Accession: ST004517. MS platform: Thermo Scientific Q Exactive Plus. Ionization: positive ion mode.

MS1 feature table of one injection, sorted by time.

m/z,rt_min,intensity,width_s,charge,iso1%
256.2633,12.26,2.0e6,3,-,-
684.1265,12.26,1.2e6,2,-,-
720.6409,12.26,9.8e5,2,-,-
672.8683,12.28,8.5e5,3,-,-
424.2900,12.28,7.4e5,5,-,-
817.7696,12.28,7.4e5,3,-,-
662.3632,12.28,6.6e5,4,-,-
356.2787,12.28,6.5e5,3,-,-
687.6203,12.28,6.2e5,2,-,-
1039.5453,12.29,1.6e6,3,-,-
773.7438,12.29,1.2e6,3,3,98
788.4180,12.29,9.0e5,4,3,111
803.4283,12.29,8.2e5,3,-,-
384.2198,12.29,7.2e5,4,-,-
832.4439,12.29,6.4e5,5,3,115
423.3617,12.30,1.4e6,4,1,33
744.3926,12.30,1.4e6,4,3,93
759.0675,12.30,1.0e6,4,3,131
801.5861,12.31,2.2e6,2,-,-
700.3674,12.31,1.5e6,4,3,126
332.3157,12.31,1.5e6,3,-,-
715.0420,12.31,1.5e6,3,3,103
383.3304,12.31,1.4e6,6,1,26
729.7172,12.31,1.4e6,3,3,80
281.2473,12.31,1.4e6,3,-,-
401.3411,12.31,1.3e6,4,-,-
302.2688,12.31,1.2e6,2,-,-
299.2578,12.31,8.8e5,3,-,-
247.1292,12.31,8.7e5,4,-,-
172.1695,12.31,8.1e5,2,-,-
258.2790,12.31,8.0e5,5,-,-
521.3288,12.31,5.9e5,4,-,-
646.4727,12.31,5.9e5,4,-,-
339.2681,12.33,4.7e6,3,1,30
431.2764,12.33,3.0e6,2,-,-
488.2451,12.33,2.8e6,3,1,30
399.3254,12.33,2.1e6,3,-,-
529.2715,12.33,2.0e6,3,1,38
417.3361,12.33,1.8e6,3,1,30
244.2634,12.33,1.7e6,4,-,-
671.0163,12.33,1.7e6,3,3,99
470.3835,12.33,1.6e6,3,1,31
685.6915,12.33,1.5e6,3,3,149
572.3996,12.33,1.1e6,6,1,28
304.2844,12.33,1.0e6,5,-,-
734.7113,12.33,9.2e5,3,-,-
719.7020,12.33,8.9e5,2,3,65
381.3148,12.33,6.6e5,3,-,-
602.4467,12.33,6.3e5,5,-,-
468.3677,12.33,5.9e5,2,-,-
749.0527,12.33,5.3e5,3,-,-
435.3464,12.33,5.2e5,5,-,-
470.3318,12.34,4.7e6,7,1,25
387.3213,12.34,3.2e6,3,-,-
541.3936,12.34,1.6e6,7,1,27
641.6658,12.34,1.3e6,3,3,99
656.3409,12.34,1.3e6,5,3,105
909.4552,12.34,1.0e6,3,2,94
417.1174,12.34,1.0e6,2,-,-
931.4683,12.34,9.6e5,3,2,88
415.3203,12.34,8.9e5,4,-,-
690.6863,12.34,8.3e5,3,-,-
675.6760,12.34,7.2e5,3,3,97
563.3755,12.34,7.1e5,6,-,-
530.3707,12.34,6.6e5,6,2,52
442.3185,12.34,6.4e5,5,-,-
705.0265,12.34,6.4e5,4,3,100
508.3579,12.34,6.3e5,5,-,-
464.3317,12.34,5.9e5,5,2,55
111.5216,12.34,5.8e5,4,-,-
420.3056,12.34,5.6e5,4,-,-
843.4158,12.35,1.7e6,4,2,82
865.4288,12.35,1.4e6,3,2,85
887.4417,12.35,1.2e6,3,2,101
453.3054,12.35,1.0e6,7,-,-
359.0758,12.35,9.6e5,3,-,-
612.3151,12.35,9.1e5,2,-,-
626.9900,12.35,9.1e5,5,3,89
193.0493,12.35,6.8e5,6,-,-
661.0003,12.35,6.6e5,3,3,101
486.3446,12.35,6.5e5,4,2,46
646.3254,12.35,5.9e5,3,-,-
799.3897,12.37,2.0e6,4,2,83
821.4028,12.37,1.5e6,4,2,102
568.2886,12.37,1.1e6,2,-,-
582.9641,12.37,9.0e5,2,3,102
214.2527,12.37,8.3e5,6,-,-
534.3447,12.37,7.8e5,3,-,-
872.4190,12.37,5.8e5,3,-,-
733.3505,12.38,2.7e6,4,2,67
777.3763,12.38,2.2e6,4,2,78
755.3634,12.38,2.1e6,4,2,83
828.3923,12.38,7.1e5,5,2,75
587.9577,12.38,6.4e5,2,-,-
553.6130,12.38,5.8e5,3,-,-
850.4051,12.38,5.4e5,4,2,107
595.1438,12.39,4.6e6,3,1,30
689.3244,12.39,3.1e6,4,2,70
711.3373,12.39,2.9e6,3,2,78
612.1704,12.39,2.5e6,3,1,35
577.1329,12.39,1.2e6,3,-,-
784.3659,12.39,1.0e6,3,2,86
762.3532,12.39,1.0e6,4,2,90
702.8240,12.39,7.6e5,3,-,-
291.1701,12.39,7.3e5,4,-,-
658.7986,12.39,7.0e5,3,-,-
806.3790,12.39,6.6e5,4,2,91
694.3122,12.39,5.7e5,3,-,-
680.8112,12.39,5.5e5,4,2,68
647.2519,12.41,3.5e6,4,1,35
645.2983,12.41,3.3e6,3,2,63
667.3112,12.41,3.3e6,4,2,69
324.1297,12.41,2.1e6,4,2,38
344.6431,12.41,1.9e6,3,2,32
615.3144,12.41,1.9e6,3,1,33
303.1693,12.41,1.5e6,4,-,-
696.3138,12.41,1.4e6,3,2,69
718.3272,12.41,1.4e6,3,2,71
591.3170,12.41,1.3e6,4,-,-
740.3409,12.41,1.3e6,3,2,63
923.4984,12.41,1.1e6,2,1,49
149.0232,12.41,1.0e6,6,-,-
180.1017,12.41,9.8e5,3,-,-
382.2432,12.41,9.5e5,4,-,-
468.2478,12.41,8.2e5,3,1,35
636.7851,12.41,7.1e5,3,-,-
628.2719,12.41,5.6e5,3,-,-
623.2854,12.42,2.4e6,4,2,59
674.3011,12.42,1.2e6,3,2,61
1008.4064,12.42,1.2e6,4,-,-
1052.4325,12.42,1.2e6,3,1,57
601.2724,12.42,1.2e6,4,2,59
652.2881,12.42,1.1e6,3,2,71
1096.4586,12.42,9.9e5,3,-,-
630.2753,12.42,8.1e5,3,2,56
498.3266,12.42,7.9e5,4,1,30
1140.4842,12.42,7.4e5,3,-,-
264.1320,12.43,1.8e6,2,2,31
639.1706,12.43,1.6e6,3,-,-
656.1970,12.43,1.5e6,3,-,-
920.3536,12.43,1.4e6,3,1,40
876.3275,12.43,1.3e6,4,1,48
964.3803,12.43,1.3e6,3,1,52
788.2755,12.43,1.1e6,3,1,35
557.2465,12.43,8.9e5,2,2,41
621.1595,12.43,8.9e5,2,-,-
744.2500,12.43,8.6e5,3,1,38
579.2596,12.43,8.5e5,3,-,-
410.2383,12.43,7.3e5,4,-,-
535.2330,12.43,7.0e5,3,2,44
367.5619,12.43,6.2e5,2,-,-
258.2793,12.43,5.7e5,5,-,-
608.2623,12.43,5.2e5,3,-,-
832.3013,12.45,1.2e6,4,1,47
110.5216,12.46,2.6e6,14,-,-
272.2947,12.46,1.0e6,3,-,-
258.1341,12.46,6.2e5,3,-,-
286.2740,12.46,6.1e5,3,-,-
217.1075,12.46,5.3e5,4,-,-
313.2371,12.47,9.8e5,3,-,-
453.3568,12.47,8.3e5,3,-,-
341.2587,12.49,1.5e6,3,-,-
343.2630,12.49,8.6e5,3,-,-
295.2267,12.49,6.9e5,7,-,-
235.0690,12.49,5.6e5,2,-,-
277.2162,12.49,5.5e5,6,-,-
135.0802,12.49,5.4e5,5,-,-
437.1931,12.50,2.1e6,3,1,27
389.2682,12.50,1.1e6,5,1,19
460.2687,12.50,6.1e5,3,-,-
484.3475,12.51,3.0e6,5,1,28
392.2784,12.51,1.6e6,3,-,-
315.2528,12.51,1.2e6,3,-,-
297.2423,12.51,1.1e6,2,-,-
618.2069,12.51,7.5e5,3,1,32
467.3211,12.51,7.3e5,5,-,-
279.2318,12.51,5.3e5,4,-,-
396.2590,12.53,2.9e6,4,1,20
556.4051,12.53,1.6e6,6,1,29
286.1436,12.53,1.5e6,2,-,-
401.3372,12.53,1.2e6,3,-,-
97.9687,12.53,9.0e5,88,-,-
131.9741,12.53,6.9e5,47,-,-
486.2298,12.53,6.7e5,2,-,-
130.5216,12.53,6.0e5,40,-,-
286.3105,12.55,3.2e6,4,1,20
327.0080,12.55,2.4e6,5,1,11
331.0021,12.55,7.6e5,5,-,-
328.9152,12.55,5.2e5,9,-,-
141.9585,12.56,2.9e6,43,-,-
346.3316,12.56,2.5e6,3,-,-
159.9691,12.56,1.2e6,17,-,-
111.9682,12.56,9.9e5,73,-,-
431.3149,12.56,9.4e5,5,1,38
468.3163,12.58,9.1e5,5,1,24
484.3633,12.58,8.8e5,3,-,-
255.1955,12.58,7.2e5,3,-,-
431.3271,12.58,5.8e5,2,-,-
375.2893,12.59,2.5e6,3,1,27
409.3421,12.59,1.3e6,2,-,-
371.3265,12.59,8.8e5,3,-,-
258.2793,12.59,7.0e5,5,-,-
537.3788,12.59,6.7e5,5,2,62
559.3922,12.59,6.3e5,4,2,55
618.2070,12.60,9.4e5,3,1,39
493.3525,12.60,8.7e5,4,2,45
515.3653,12.60,7.4e5,5,2,65
440.3365,12.60,6.1e5,3,-,-
355.2628,12.62,4.2e6,3,1,23
255.1266,12.62,3.7e6,3,2,34
486.2294,12.62,2.3e6,4,1,32
265.1319,12.62,1.9e6,3,2,33
508.3623,12.62,1.2e6,2,-,-
417.3357,12.62,9.7e5,3,-,-
471.3396,12.62,8.9e5,4,2,52
243.6186,12.62,8.8e5,4,-,-
449.3264,12.62,8.8e5,5,2,42
527.2557,12.62,7.9e5,3,-,-
337.2520,12.62,7.0e5,2,-,-
279.2317,12.62,6.6e5,3,-,-
246.1214,12.62,6.3e5,2,-,-
529.2558,12.62,6.0e5,2,-,-
420.3313,12.62,5.6e5,2,-,-
266.1296,12.62,5.4e5,2,2,37
284.6452,12.62,5.4e5,2,-,-
360.3105,12.63,3.1e6,3,1,19
376.2591,12.63,2.0e6,3,1,24
316.2845,12.63,7.4e5,3,-,-
704.5143,12.63,5.6e5,5,1,46
437.3483,12.64,1.6e6,2,-,-
100.5099,12.64,1.5e6,69,-,-
396.3105,12.64,8.5e5,3,-,-
376.3055,12.65,4.7e6,3,-,-
286.2739,12.65,4.5e6,6,1,18
99.5121,12.65,3.6e6,71,-,-
99.0136,12.65,2.0e6,60,-,-
387.1927,12.65,1.8e6,2,-,-
299.2692,12.65,6.7e5,2,-,-
660.4885,12.67,5.9e5,6,1,38
490.1703,12.68,2.6e6,2,-,-
473.1438,12.68,1.7e6,2,-,-
630.4415,12.68,1.1e6,9,1,33
200.9955,12.68,1.1e6,6,-,-
184.9855,12.68,1.0e6,24,-,-
141.9833,12.68,1.0e6,77,-,-
152.9948,12.68,8.1e5,68,-,-
111.5217,12.68,8.0e5,23,-,-
112.0178,12.69,3.6e6,35,-,-
457.3670,12.69,2.6e6,3,-,-
109.0223,12.69,2.5e6,43,-,-
439.3565,12.69,2.2e6,3,-,-
97.5143,12.69,2.0e6,62,-,-
109.5215,12.69,1.1e6,53,-,-
482.3315,12.69,8.8e5,5,-,-
634.3782,12.69,5.3e5,3,-,-
599.4355,12.71,1.6e6,6,1,33
107.5172,12.71,6.4e5,60,-,-
165.0756,12.72,2.8e6,3,-,-
714.4926,12.72,2.0e6,3,1,43
511.3468,12.72,1.4e6,5,1,32
621.4176,12.72,1.1e6,5,1,25
453.1666,12.72,1.1e6,7,-,-
236.0688,12.72,1.1e6,3,-,-
542.3524,12.72,9.6e5,4,-,-
276.0955,12.72,9.4e5,4,2,46
234.0712,12.72,8.7e5,3,-,-
446.2529,12.72,8.3e5,7,-,-
533.3284,12.72,7.9e5,4,-,-
522.3546,12.72,6.9e5,4,-,-
256.2269,12.72,6.4e5,6,-,-
120.0254,12.72,5.6e5,82,-,-
245.0742,12.72,5.3e5,3,-,-
649.2723,12.73,4.1e6,4,2,76
397.2004,12.73,3.8e6,3,1,31
460.2688,12.73,3.5e6,8,1,25
94.0477,12.73,3.2e6,3,-,-
107.0853,12.73,3.0e6,3,-,-
91.0541,12.73,2.9e6,3,-,-
429.1173,12.73,2.8e6,3,1,28
295.1173,12.73,2.6e6,3,-,-
515.1353,12.73,2.5e6,5,1,24
244.0742,12.73,2.2e6,3,2,23
458.2533,12.73,2.2e6,3,-,-
446.1439,12.73,2.1e6,3,1,28
490.3517,12.73,2.0e6,3,-,-
84.0809,12.73,1.6e6,117,-,-
133.0648,12.73,1.5e6,3,-,-
94.0460,12.73,1.4e6,3,-,-
883.3325,12.73,1.4e6,3,-,-
264.5874,12.73,1.2e6,4,2,49
256.5821,12.73,1.2e6,4,-,-
335.0573,12.73,1.1e6,4,-,-
262.5354,12.73,9.6e5,4,-,-
873.3972,12.73,9.3e5,4,2,95
105.0697,12.73,7.8e5,4,-,-
858.3753,12.73,7.8e5,4,2,54
917.4226,12.73,7.4e5,3,-,-
895.4098,12.73,7.3e5,3,2,102
283.0487,12.73,7.2e5,4,-,-
118.0649,12.73,7.1e5,5,-,-
103.8011,12.73,7.0e5,3,-,-
94.1577,12.73,6.8e5,3,-,-
257.0840,12.73,6.8e5,3,-,-
237.0666,12.73,5.6e5,4,-,-
147.0650,12.73,5.3e5,4,-,-
108.5174,12.75,8.1e5,60,-,-
556.3683,12.75,8.0e5,9,1,29
205.6029,12.75,7.2e5,2,-,-
751.4372,12.75,7.1e5,2,-,-
851.8856,12.75,5.9e5,4,-,-
478.3293,12.75,5.9e5,3,1,44
500.3427,12.75,5.6e5,3,2,51
551.3025,12.76,1.2e6,3,-,-
156.9907,12.76,1.0e6,61,-,-
829.3715,12.76,8.5e5,5,2,83
183.0803,12.76,7.9e5,3,-,-
456.3164,12.76,7.4e5,3,-,-
807.3586,12.76,7.3e5,5,2,116
440.2849,12.77,1.9e6,5,1,24
518.3232,12.77,1.4e6,3,-,-
468.2798,12.77,1.2e6,4,-,-
417.3361,12.77,9.7e5,3,-,-
785.3452,12.77,7.6e5,4,2,79
763.3325,12.78,8.8e5,4,2,77
409.3421,12.80,4.5e6,2,1,26
716.5085,12.80,3.3e6,4,1,45
332.2791,12.80,1.3e6,3,-,-
369.1719,12.80,1.1e6,3,-,-
741.3191,12.80,8.2e5,4,2,71
719.3059,12.80,7.5e5,4,2,80
632.4388,12.80,5.5e5,5,2,60
337.2345,12.80,5.3e5,6,-,-
618.2069,12.81,3.8e6,3,1,40
92.0368,12.81,2.1e6,111,-,-
286.3103,12.81,1.1e6,4,1,18
697.2934,12.81,5.4e5,3,2,72
610.4261,12.81,5.4e5,5,2,82
110.5217,12.82,3.0e6,45,-,-
338.2687,12.82,1.2e6,3,-,-
272.2946,12.82,1.2e6,12,1,18
330.3001,12.82,1.0e6,2,-,-
588.4129,12.82,8.2e5,5,2,47
411.3578,12.84,9.2e5,3,-,-
566.3997,12.84,7.3e5,5,2,70
787.1849,12.84,6.2e5,2,-,-
373.2733,12.85,2.1e6,3,1,24
355.2628,12.85,6.0e5,4,1,27
113.0166,12.85,5.4e5,68,-,-
542.3890,12.86,3.6e6,5,1,26
614.4466,12.86,1.8e6,6,1,30
851.3963,12.86,1.7e6,3,-,-
522.3734,12.86,1.2e6,5,2,47
500.3602,12.86,1.1e6,4,2,53
462.2665,12.86,1.0e6,3,1,31
98.0135,12.86,1.0e6,61,-,-
223.9883,12.86,8.4e5,16,-,-
525.3623,12.86,7.0e5,5,-,-
342.2999,12.86,5.4e5,2,-,-
454.3005,12.88,4.1e6,4,1,22
205.0171,12.88,1.3e6,72,-,-
398.3261,12.88,1.3e6,4,1,29
478.3473,12.88,1.2e6,4,2,51
138.9952,12.88,1.1e6,86,-,-
386.3261,12.88,7.6e5,3,-,-
440.2763,12.89,1.4e6,4,1,22
456.3342,12.89,9.9e5,5,2,45
439.3642,12.89,9.4e5,3,-,-
526.3576,12.90,9.9e5,5,1,36
415.3203,12.90,7.3e5,3,-,-
434.3214,12.90,6.8e5,5,2,47
470.3257,12.91,4.4e6,3,1,31
112.0179,12.91,3.6e6,42,-,-
244.2271,12.91,3.0e6,3,1,16
90.5068,12.91,7.9e5,72,-,-
227.2005,12.93,1.7e6,4,1,16
111.5218,12.93,9.7e5,32,-,-
468.3316,12.93,5.8e5,3,-,-
163.9905,12.94,1.8e6,65,-,-
316.3209,12.95,4.7e6,6,1,20
139.9878,12.95,2.8e6,79,-,-
193.1748,12.95,1.7e6,2,-,-
200.9955,12.95,1.2e6,15,-,-
472.3422,12.95,6.5e5,5,1,32
551.3760,12.95,5.5e5,3,2,58
718.5297,12.97,5.5e5,6,-,-
440.2766,12.98,4.4e6,3,1,23
330.3364,12.98,3.6e6,4,1,23
424.3415,12.98,2.2e6,3,1,27
688.4833,12.98,1.2e6,7,1,34
346.3314,12.98,1.1e6,5,1,27
338.2689,12.98,9.1e5,3,-,-
374.3629,12.98,7.2e5,3,-,-
529.3631,12.98,6.9e5,5,2,56
602.1764,12.98,6.2e5,3,-,-
626.1861,12.99,3.7e6,3,1,36
600.1599,12.99,3.2e6,4,1,37
520.3394,12.99,2.4e6,3,1,34
609.1593,12.99,2.3e6,3,-,-
377.1955,12.99,2.2e6,3,-,-
399.1777,12.99,9.6e5,3,-,-
